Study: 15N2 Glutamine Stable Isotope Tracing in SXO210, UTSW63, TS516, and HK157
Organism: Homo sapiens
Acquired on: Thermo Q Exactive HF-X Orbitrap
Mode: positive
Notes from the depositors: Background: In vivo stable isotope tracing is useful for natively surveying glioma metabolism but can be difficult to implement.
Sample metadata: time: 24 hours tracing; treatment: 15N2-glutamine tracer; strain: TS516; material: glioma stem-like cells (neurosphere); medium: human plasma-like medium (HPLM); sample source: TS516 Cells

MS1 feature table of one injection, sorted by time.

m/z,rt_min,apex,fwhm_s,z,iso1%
736.573,2.56,2.4e4,11,-,-
164.091,2.56,2.4e4,15,-,-
268.103,2.56,2.4e4,19,-,-
146.980,2.58,2.1e5,13,-,-
385.089,2.58,3.5e4,71,-,-
135.101,2.58,3.2e4,55,-,-
116.107,2.58,2.9e4,58,-,-
816.571,2.58,2.7e4,37,-,-
105.070,2.58,2.6e4,12,-,-
810.524,2.58,2.4e4,12,-,-
310.309,2.58,2.4e4,12,-,-
154.946,2.59,3.6e4,11,-,-
190.107,2.59,2.4e4,8,-,-
320.293,2.61,5.1e4,28,-,-
167.092,2.63,3.2e5,19,-,-
152.948,2.63,5.3e4,14,-,-
235.118,2.63,3.1e4,33,-,-
169.133,2.65,2.7e4,16,-,-
171.132,2.65,2.6e4,37,-,-
348.325,2.65,2.3e4,11,-,-
245.099,2.67,2.1e5,27,-,-
216.159,2.67,3.2e4,46,-,-
159.112,2.67,2.4e4,30,-,-
259.128,2.71,6.9e4,25,-,-
230.957,2.71,5.5e4,34,-,-
216.941,2.71,2.3e4,41,-,-
156.138,2.73,2.9e4,36,-,-
277.138,2.73,2.6e4,19,-,-
116.070,2.75,6.5e4,51,-,-
127.086,2.75,2.6e4,25,-,-
419.314,2.75,2.3e4,9,-,-
139.111,2.77,3.3e4,6,-,-
223.117,2.79,7.7e4,21,-,-
131.118,2.79,3.8e4,41,-,-
663.451,2.79,3.1e4,21,-,-
304.201,2.79,2.9e4,28,-,-
730.571,2.79,2.8e4,56,-,-
139.048,2.79,2.7e4,14,-,-
170.128,2.81,3.2e5,28,-,-
152.070,2.81,2.2e5,22,-,-
72.044,2.81,4.2e4,19,-,-
134.059,2.83,6.5e4,16,-,-
261.072,2.83,6.1e4,22,-,-
124.075,2.83,3.3e4,25,-,-
110.060,2.83,2.9e4,75,-,-
117.065,2.85,3.9e4,16,-,-
304.311,2.85,3.0e4,16,-,-
150.054,2.87,5.7e4,19,-,-
118.065,2.87,5.1e4,23,-,-
751.542,2.87,2.7e4,8,-,-
252.143,2.87,2.5e4,25,-,-
168.065,2.89,1.2e5,14,-,-
242.078,2.91,6.3e4,56,-,-
73.039,2.91,4.1e4,77,-,-
132.076,2.91,3.5e4,26,-,-
124.039,2.91,3.1e4,18,-,-
674.509,2.91,2.6e4,22,-,-
123.055,2.93,3.2e5,28,-,-
252.048,2.95,2.8e4,28,-,-
113.059,2.95,2.8e4,30,-,-
132.065,2.97,6.6e4,21,-,-
355.062,2.98,4.1e5,32,1,21
250.092,2.98,1.8e5,32,-,-
134.081,2.98,1.4e5,18,-,-
106.086,2.98,8.3e4,13,-,-
138.066,2.98,4.0e4,14,-,-
200.968,2.98,3.7e4,26,-,-
236.017,2.98,3.5e4,35,-,-
128.953,2.98,3.1e4,14,-,-
137.045,2.98,2.8e4,47,-,-
112.075,2.98,2.5e4,9,-,-
108.080,3.00,5.2e4,25,-,-
232.059,3.00,3.0e4,56,-,-
114.894,3.00,3.0e4,7,-,-
212.152,3.00,2.8e4,69,-,-
285.093,3.00,2.5e4,21,-,-
362.252,3.02,4.0e4,60,-,-
415.210,3.02,3.2e4,48,-,-
728.518,3.02,2.4e4,54,-,-
118.122,3.04,3.2e5,79,-,-
101.071,3.04,1.7e5,118,-,-
273.143,3.04,3.4e4,27,-,-
189.086,3.04,3.0e4,16,-,-
115.086,3.04,2.8e4,27,-,-
229.199,3.04,2.6e4,29,-,-
842.588,3.04,2.5e4,11,-,-
356.351,3.04,2.5e4,12,-,-
171.112,3.06,3.4e5,109,-,-
214.090,3.06,1.0e5,40,-,-
212.101,3.08,3.5e4,29,-,-
127.086,3.08,2.4e4,15,-,-
118.068,3.08,2.4e4,27,-,-
123.079,3.10,5.8e4,8,-,-
118.064,3.10,3.4e4,11,-,-
75.067,3.10,3.3e4,14,-,-
213.098,3.12,1.7e5,176,-,-
200.075,3.12,3.1e4,22,-,-
258.278,3.12,2.9e4,43,-,-
173.078,3.12,2.8e4,8,-,-
326.231,3.14,5.4e4,32,-,-
270.102,3.14,4.4e4,21,-,-
767.538,3.14,3.0e4,26,-,-
142.122,3.14,2.8e4,21,-,-
482.234,3.14,2.8e4,18,-,-
400.208,3.14,2.6e4,29,-,-
232.952,3.14,2.6e4,16,-,-
227.211,3.14,2.4e4,15,-,-
751.544,3.14,2.4e4,37,-,-
76.039,3.16,3.6e4,18,-,-
224.850,3.16,3.5e4,9,-,-
190.052,3.16,2.5e4,8,-,-
275.141,3.18,8.9e4,36,-,-
105.070,3.18,3.1e4,49,-,-
228.268,3.18,3.1e4,11,-,-
341.304,3.18,2.6e4,12,-,-
230.988,3.18,2.5e4,42,-,-
98.071,3.18,2.5e4,22,-,-
171.112,3.20,3.9e5,23,-,-
236.034,3.20,1.3e5,19,-,-
220.060,3.20,6.5e4,13,-,-
310.200,3.20,5.8e4,39,-,-
690.504,3.20,3.3e4,40,-,-
354.284,3.20,3.2e4,77,-,-
151.096,3.20,3.2e4,90,-,-
419.268,3.20,3.1e4,21,-,-
768.586,3.20,2.6e4,26,-,-
121.101,3.20,2.3e4,9,-,-
118.061,3.22,1.6e5,46,-,-
263.095,3.22,6.1e4,33,-,-
140.107,3.22,4.0e4,50,-,-
194.084,3.22,2.4e4,15,-,-
252.048,3.24,3.1e4,28,-,-
732.606,3.24,2.7e4,27,-,-
172.096,3.26,4.5e4,36,-,-
113.115,3.26,4.3e4,39,-,-
176.091,3.26,2.9e4,50,-,-
166.086,3.26,2.5e4,33,-,-
88.050,3.28,2.6e5,108,1,6
772.618,3.28,3.4e4,40,-,-
194.102,3.28,3.1e4,19,-,-
213.123,3.28,2.9e4,42,-,-
195.122,3.30,7.3e4,94,-,-
75.043,3.30,3.7e4,28,-,-
204.051,3.30,3.0e4,76,-,-
251.991,3.30,2.9e4,47,-,-
139.111,3.30,2.8e4,23,-,-
212.038,3.30,2.7e4,22,-,-
262.936,3.30,2.7e4,46,-,-
318.299,3.30,2.6e4,55,-,-
743.539,3.30,2.6e4,7,-,-
160.096,3.30,2.3e4,25,-,-
170.128,3.32,3.4e5,16,-,-
172.975,3.32,2.4e4,48,-,-
74.097,3.34,8.7e4,36,-,-
240.881,3.34,2.6e4,47,-,-
211.169,3.34,2.4e4,7,-,-
260.185,3.35,9.0e4,54,-,-
126.091,3.35,4.4e4,74,-,-
98.096,3.35,3.2e4,20,-,-
132.076,3.35,2.4e4,18,-,-
103.086,3.37,6.1e4,71,-,-
335.109,3.37,2.8e4,41,-,-
232.065,3.39,1.3e5,156,-,-
319.135,3.39,9.9e4,44,-,-
238.092,3.39,3.3e4,19,-,-
190.052,3.39,3.3e4,5,-,-
780.587,3.39,3.1e4,41,-,-
796.617,3.39,3.0e4,23,-,-
251.053,3.39,2.9e4,30,-,-
421.172,3.39,2.7e4,57,-,-
94.065,3.39,2.6e4,49,-,-
438.377,3.39,2.5e4,34,-,-
341.242,3.39,2.3e4,11,-,-
284.293,3.41,5.4e4,36,-,-
162.076,3.41,3.8e4,19,-,-
192.138,3.41,2.7e4,98,-,-
240.206,3.41,2.6e4,15,-,-
119.085,3.41,2.4e4,9,-,-
717.523,3.41,2.4e4,29,-,-
678.504,3.41,2.4e4,29,-,-
144.065,3.43,4.9e4,40,-,-
167.154,3.43,2.3e4,9,-,-
128.070,3.45,4.3e4,26,-,-
245.137,3.45,4.2e4,14,-,-
212.088,3.45,3.3e4,12,-,-
284.989,3.45,3.1e4,73,-,-
753.559,3.45,2.6e4,26,-,-
285.130,3.45,2.4e4,27,-,-
152.106,3.45,2.4e4,14,-,-
170.128,3.47,3.1e5,5,-,-
214.035,3.49,4.9e4,60,-,-
239.148,3.49,3.3e4,80,-,-
114.055,3.49,2.7e4,63,-,-
225.962,3.53,3.6e4,33,-,-
400.208,3.53,3.1e4,25,-,-
351.098,3.53,2.4e4,33,-,-
170.128,3.55,3.3e5,5,-,-
146.081,3.55,1.7e5,19,-,-
297.153,3.55,6.1e4,21,-,-
197.967,3.55,5.9e4,20,-,-
